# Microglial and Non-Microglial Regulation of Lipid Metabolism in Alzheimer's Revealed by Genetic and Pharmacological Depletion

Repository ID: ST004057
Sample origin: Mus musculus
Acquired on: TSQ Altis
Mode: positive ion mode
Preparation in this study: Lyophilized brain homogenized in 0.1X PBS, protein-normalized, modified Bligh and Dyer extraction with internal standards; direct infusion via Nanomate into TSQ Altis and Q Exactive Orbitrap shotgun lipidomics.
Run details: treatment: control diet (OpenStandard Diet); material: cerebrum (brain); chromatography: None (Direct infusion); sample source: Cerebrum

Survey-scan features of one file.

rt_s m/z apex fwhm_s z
9 934.5 1.5e5 12 -
10 874.3 1.6e5 9 -
12 950.3 1.4e5 10 -
17 917.1 1.5e5 21 -
18 907.2 1.6e5 13 -
19 988.4 1.6e5 18 -
20 979.4 1.4e5 7 -
22 993.4 1.6e5 27 -
22 928.4 1.6e5 19 -
23 993.9 1.6e5 20 -
23 539.7 1.5e5 9 -
24 883.3 1.6e5 9 -
24 953.6 1.6e5 6 -
24 563.8 1.5e5 9 -
24 891.0 1.4e5 21 -
25 989.5 1.7e5 19 -
25 510.8 1.3e5 20 -
26 982.1 1.6e5 11 -
29 921.8 1.6e5 12 -
29 970.2 1.6e5 9 -
29 985.0 1.3e5 13 -
30 933.3 1.4e5 13 -
30 713.0 1.2e5 11 -
31 655.7 1.6e5 8 -
31 540.1 1.4e5 14 -
32 599.8 1.4e5 5 -
32 637.9 1.3e5 7 -
33 947.0 1.5e5 6 -
33 591.8 1.3e5 4 -
33 711.8 1.2e5 7 -
36 689.8 1.6e5 4 -
37 641.8 1.4e5 6 -
37 987.0 1.3e5 16 -
38 963.0 1.6e5 21 -
38 927.0 1.4e5 10 -
38 983.0 1.4e5 22 -
38 650.9 1.2e5 8 -
39 964.4 1.6e5 9 -
39 983.4 1.6e5 11 -
40 876.2 1.5e5 8 -
41 676.2 1.6e5 11 -
41 703.9 1.5e5 7 -
41 607.8 1.5e5 19 -
41 534.4 1.3e5 26 -
41 951.0 1.2e5 19 -
42 537.8 1.6e5 22 -
42 946.3 1.5e5 10 -
42 514.0 9.7e4 9 -
43 845.0 1.6e5 15 -
43 989.3 1.5e5 18 -
43 920.0 1.3e5 22 -
44 542.1 1.4e5 9 -
46 953.4 1.6e5 262 -
46 874.3 1.6e5 12 -
46 903.2 1.5e5 16 -
47 718.8 1.6e5 15 -
47 642.6 1.5e5 10 -
47 512.8 1.3e5 12 -
49 875.2 1.7e5 17 -
49 932.1 1.6e5 14 -
49 649.7 1.4e5 7 -
49 528.7 1.4e5 11 -
49 978.0 1.2e5 5 -
50 511.5 1.6e5 10 -
50 858.2 1.3e5 7 -
50 984.2 1.3e5 10 -
50 980.3 1.1e5 13 -
51 917.3 1.3e5 7 -
52 608.1 1.2e5 11 -
53 989.6 1.6e5 259 1
54 650.1 1.6e5 10 -
54 651.0 1.5e5 11 -
54 622.0 1.2e5 7 -
55 568.5 1.6e5 12 -
55 907.4 1.5e5 18 -
55 711.9 1.3e5 251 -
56 891.2 1.6e5 4 -
56 556.3 1.3e5 21 -
57 579.6 1.6e5 7 -
57 554.8 1.6e5 11 -
57 542.5 1.4e5 28 -
57 592.2 1.3e5 22 -
57 563.9 1.0e5 11 -
58 822.0 1.6e5 249 -
58 591.6 1.5e5 11 -
58 543.7 1.2e5 11 -
301 902.0 1.6e5 249 -
301 649.6 1.6e5 247 -
301 963.2 1.3e5 252 -
303 638.0 1.4e5 3 -
303 988.1 1.4e5 245 -
303 665.1 1.3e5 257 -
305 872.1 1.7e5 253 -
305 626.0 1.6e5 260 -
305 712.9 1.3e5 4 -
306 933.6 1.7e5 6 -
306 918.1 1.4e5 6 -
307 920.3 1.6e5 5 -
307 624.1 1.5e5 6 -
307 649.9 1.4e5 3 -
